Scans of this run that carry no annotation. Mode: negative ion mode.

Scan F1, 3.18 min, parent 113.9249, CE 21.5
[57.0843 1] | [57.9249 1] | [68.9942 12] | [69.9976 10] | [97.9299 12] | [113.9249 100]

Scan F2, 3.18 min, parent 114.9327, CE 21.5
[68.9942 6] | [97.9298 9] | [99.9243 93] | [114.9327 100]

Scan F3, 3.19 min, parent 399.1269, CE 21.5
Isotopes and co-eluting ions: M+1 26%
[100.9327 1] | [115.9191 2] | [122.9380 1] | [381.1149 2] | [399.1269 100]

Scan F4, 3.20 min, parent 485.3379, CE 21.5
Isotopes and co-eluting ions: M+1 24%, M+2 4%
[53.9276 4] | [196.0374 7] | [214.0486 2] | [288.2926 100] | [485.3379 79]

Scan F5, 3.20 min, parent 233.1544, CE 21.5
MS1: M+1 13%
[70.9585 1] | [104.0390 1] | [108.0435 1] | [111.0075 1] | [188.9422 2] | [233.1543 100]

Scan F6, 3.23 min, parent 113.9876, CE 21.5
[68.9942 100] | [69.9976 87] | [97.9298 100] | [113.9877 20]

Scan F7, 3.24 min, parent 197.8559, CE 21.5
[68.9293 8] | [68.9334 41] | [112.9843 3] | [197.8559 100]

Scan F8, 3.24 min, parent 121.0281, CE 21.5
[60.9109 3] | [81.0680 2] | [94.0281 4] | [100.9248 4] | [121.0282 100]

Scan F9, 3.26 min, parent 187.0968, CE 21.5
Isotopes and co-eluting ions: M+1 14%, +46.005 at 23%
[97.9297 3] | [98.9379 4] | [99.9241 7] | [113.9248 10] | [115.9192 3] | [125.0959 51] | [126.0990 3] | [142.8967 3] | [143.8978 7] | [158.8921 7] | [159.8930 8] | [187.0969 100]

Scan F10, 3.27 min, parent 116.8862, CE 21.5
[71.0771 6] | [99.9243 100] | [100.9246 20]

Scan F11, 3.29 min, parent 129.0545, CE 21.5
[52.9296 10] | [69.9499 100] | [84.9372 15] | [84.9835 32] | [85.0278 27] | [99.9243 55] | [119.8506 12] | [129.0537 17]

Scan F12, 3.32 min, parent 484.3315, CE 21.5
[70.9015 11] | [196.0374 8] | [214.0484 4] | [287.2863 100] | [287.3182 5] | [288.2927 24] | [484.3315 82]

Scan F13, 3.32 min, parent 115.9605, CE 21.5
[70.0893 5] | [99.9243 100]

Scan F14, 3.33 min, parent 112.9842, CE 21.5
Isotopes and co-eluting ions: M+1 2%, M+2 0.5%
[68.9942 100] | [112.9842 10]

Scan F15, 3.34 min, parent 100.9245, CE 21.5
[99.9244 29] | [100.9246 28] | [100.9322 100] | [100.9674 1]

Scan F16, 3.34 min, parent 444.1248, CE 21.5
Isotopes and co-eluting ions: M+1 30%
[96.1136 2] | [99.9244 60] | [100.9263 2] | [100.9320 14] | [115.9193 28] | [144.9224 43] | [178.0941 3] | [182.1914 2] | [199.8501 4] | [235.2953 2] | [357.3936 3] | [399.0742 5] | [399.1268 100] | [400.1352 4] | [434.0026 2]

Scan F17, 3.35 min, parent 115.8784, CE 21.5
[70.7049 9] | [99.9244 100]

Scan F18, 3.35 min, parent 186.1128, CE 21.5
[63.9513 4] | [80.0633 5] | [99.9243 12] | [125.0959 58] | [133.8985 4] | [139.8887 6] | [142.8965 6] | [158.8925 13] | [186.1128 100]

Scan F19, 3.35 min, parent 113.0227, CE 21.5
[68.9942 100]

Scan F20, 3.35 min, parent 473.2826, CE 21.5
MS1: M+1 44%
[173.0772 2] | [277.0212 2] | [377.9475 1] | [473.2824 100]

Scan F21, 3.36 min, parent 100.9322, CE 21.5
[68.9049 3] | [68.9091 5] | [100.9321 100]

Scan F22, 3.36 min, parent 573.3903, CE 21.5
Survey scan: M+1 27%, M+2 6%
[57.0423 6] | [224.0690 3] | [288.2926 33] | [513.3690 100]

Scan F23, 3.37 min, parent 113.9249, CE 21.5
[68.9943 17] | [69.9976 15] | [97.9299 12] | [113.9249 100]

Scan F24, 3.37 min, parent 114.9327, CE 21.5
[68.9942 6] | [97.9299 10] | [99.9243 90] | [114.9327 100]

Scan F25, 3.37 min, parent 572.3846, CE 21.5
[56.9304 5] | [69.8978 9] | [69.9021 5] | [224.0681 2] | [287.2862 32] | [288.2926 8] | [512.3629 100] | [513.3684 36]

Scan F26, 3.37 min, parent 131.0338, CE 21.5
[70.9383 2] | [85.0645 4] | [87.0435 17] | [98.9376 5] | [99.9244 42] | [113.9249 100] | [131.0336 10]

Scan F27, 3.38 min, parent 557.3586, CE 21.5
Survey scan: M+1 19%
[53.8959 2] | [61.9300 5] | [85.8815 3] | [99.9244 6] | [150.9807 3] | [152.9548 2] | [199.8499 5] | [200.8580 9] | [268.0605 4] | [288.2927 69] | [288.9618 3] | [296.3154 3] | [312.3544 3] | [399.1255 6] | [511.3167 6] | [557.3581 100]

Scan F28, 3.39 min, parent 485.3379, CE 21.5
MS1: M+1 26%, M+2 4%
[53.9276 5] | [196.0373 10] | [214.0483 3] | [288.2927 100] | [485.3380 94]

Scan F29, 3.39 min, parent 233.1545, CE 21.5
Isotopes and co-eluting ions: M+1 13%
[84.9279 1] | [129.0183 1] | [159.0640 1] | [183.9202 1] | [188.9427 1] | [196.9308 1] | [233.1543 100]

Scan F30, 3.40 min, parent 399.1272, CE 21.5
[53.9962 1] | [80.8836 1] | [82.9013 1] | [115.9192 3] | [232.0644 1] | [281.7882 1] | [381.1160 2] | [384.1007 2] | [399.1270 100]

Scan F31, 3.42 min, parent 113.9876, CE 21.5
[68.9942 100] | [69.9976 88] | [97.9298 95] | [112.0818 4] | [113.9875 21]

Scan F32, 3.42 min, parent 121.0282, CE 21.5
[67.9534 2] | [94.0280 4] | [100.9244 3] | [121.0282 100]

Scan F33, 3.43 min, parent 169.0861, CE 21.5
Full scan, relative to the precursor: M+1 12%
[71.0485 6] | [74.0009 5] | [97.0644 6] | [125.0598 8] | [125.0959 100] | [169.0862 44]

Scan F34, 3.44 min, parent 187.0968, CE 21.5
[71.0693 3] | [97.9301 4] | [98.9380 3] | [99.9246 4] | [113.9251 10] | [115.9189 6] | [116.9275 5] | [117.0043 3] | [125.0959 52] | [126.0999 3] | [142.8970 7] | [143.8980 8] | [158.8922 12] | [159.8930 13] | [187.0970 100]

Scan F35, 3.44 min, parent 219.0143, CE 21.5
[219.1307 1] | [219.1750 100] | [219.2103 1] | [219.2193 1]

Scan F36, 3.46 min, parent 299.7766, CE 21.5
[71.0745 4] | [71.0796 8] | [71.0829 5] | [71.0860 4] | [93.9540 2] | [199.8506 15] | [248.0318 2] | [271.1110 2] | [299.7765 100]

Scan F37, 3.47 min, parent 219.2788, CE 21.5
[219.1304 1] | [219.1750 100] | [219.2191 1]

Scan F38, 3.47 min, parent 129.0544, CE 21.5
[84.9371 16] | [84.9838 29] | [85.0280 44] | [99.9244 100] | [101.0230 23] | [129.0545 51]

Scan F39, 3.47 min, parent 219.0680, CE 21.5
[219.1306 1] | [219.1750 100] | [219.2105 1] | [219.2191 1]

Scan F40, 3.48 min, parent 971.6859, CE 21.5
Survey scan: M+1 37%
[288.2924 18] | [485.3381 100]

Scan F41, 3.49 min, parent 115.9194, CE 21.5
[70.2508 1] | [70.2551 2] | [99.9244 12] | [115.9194 100]

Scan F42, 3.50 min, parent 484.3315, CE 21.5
[196.0374 13] | [214.0486 2] | [287.2864 100] | [288.2928 25] | [484.3315 97]

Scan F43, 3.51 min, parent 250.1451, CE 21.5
[70.0265 3] | [72.0714 2] | [87.0290 2] | [103.9189 5] | [125.8839 3] | [204.9794 5] | [239.1251 3] | [250.1446 100]

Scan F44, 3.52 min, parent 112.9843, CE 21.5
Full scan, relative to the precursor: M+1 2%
[68.9942 100] | [112.9843 9]

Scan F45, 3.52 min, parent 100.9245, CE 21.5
[99.9244 30] | [100.8953 1] | [100.9026 1] | [100.9246 30] | [100.9321 100] | [100.9660 1]

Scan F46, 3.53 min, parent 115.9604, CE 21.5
[99.9243 100] | [115.9606 5]

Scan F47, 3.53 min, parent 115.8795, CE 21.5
[69.7666 14] | [99.9243 100] | [115.8783 5]

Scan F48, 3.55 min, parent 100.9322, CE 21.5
[83.9292 1] | [100.9322 100]

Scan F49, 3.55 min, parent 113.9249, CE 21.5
[68.9943 11] | [69.9976 10] | [97.9298 13] | [113.9249 100]

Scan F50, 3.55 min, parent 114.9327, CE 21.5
[68.9942 4] | [97.9299 9] | [99.9243 87] | [114.9327 100]

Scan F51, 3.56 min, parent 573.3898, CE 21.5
[57.0398 3] | [57.0422 5] | [82.0539 3] | [92.0582 2] | [108.0285 2] | [138.9967 2] | [238.0656 2] | [288.2925 33] | [513.3691 100] | [541.5126 2]

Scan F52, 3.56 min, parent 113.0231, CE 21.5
[68.9942 100]

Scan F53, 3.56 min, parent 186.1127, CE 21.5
[69.0712 45] | [69.0755 39] | [99.9241 5] | [125.0958 78] | [139.8875 5] | [142.0948 5] | [142.8969 8] | [158.8920 6] | [186.1128 100]

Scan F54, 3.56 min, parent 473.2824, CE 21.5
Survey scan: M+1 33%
[216.1823 2] | [224.0922 2] | [357.9158 3] | [412.8129 3] | [473.2823 100]

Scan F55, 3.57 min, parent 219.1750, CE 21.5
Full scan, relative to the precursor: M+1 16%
[69.0481 3] | [219.1749 100]

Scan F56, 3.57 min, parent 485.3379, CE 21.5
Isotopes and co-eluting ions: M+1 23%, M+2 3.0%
[53.9276 5] | [196.0373 9] | [214.0483 3] | [288.2927 100] | [485.3379 96]

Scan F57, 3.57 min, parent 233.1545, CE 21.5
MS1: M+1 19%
[83.0487 1] | [99.0074 1] | [197.8559 1] | [233.1543 100]

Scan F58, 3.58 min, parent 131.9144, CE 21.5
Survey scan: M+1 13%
[69.8976 4] | [99.9243 9] | [100.9321 6] | [115.9194 100]

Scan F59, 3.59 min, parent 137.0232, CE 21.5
[93.0331 100] | [99.9242 22] | [108.8985 11] | [137.0233 89]

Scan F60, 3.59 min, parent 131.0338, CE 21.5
[85.0643 6] | [87.0437 18] | [98.9374 6] | [99.9244 38] | [113.0227 3] | [113.9249 100] | [131.0336 10]

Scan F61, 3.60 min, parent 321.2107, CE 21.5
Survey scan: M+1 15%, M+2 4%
[68.9322 9] | [96.9592 1] | [100.9320 1] | [115.9194 2] | [162.8382 1] | [245.8159 1] | [321.2106 100]

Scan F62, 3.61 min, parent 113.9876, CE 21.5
[68.9943 100] | [69.9976 78] | [90.0184 5] | [97.9299 97] | [113.9878 15]

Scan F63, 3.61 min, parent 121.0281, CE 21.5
[60.0884 3] | [94.0287 4] | [100.9241 3] | [121.0282 100]

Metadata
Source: Solanum lycopersicum
MS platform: Thermo Q Exactive Plus Orbitrap
Extract: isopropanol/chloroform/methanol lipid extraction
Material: roots
Strain: Moneymaker
Treatment: hypoxia (48 h waterlogging)
Method: C30 reversed phase, negative mode
Sample: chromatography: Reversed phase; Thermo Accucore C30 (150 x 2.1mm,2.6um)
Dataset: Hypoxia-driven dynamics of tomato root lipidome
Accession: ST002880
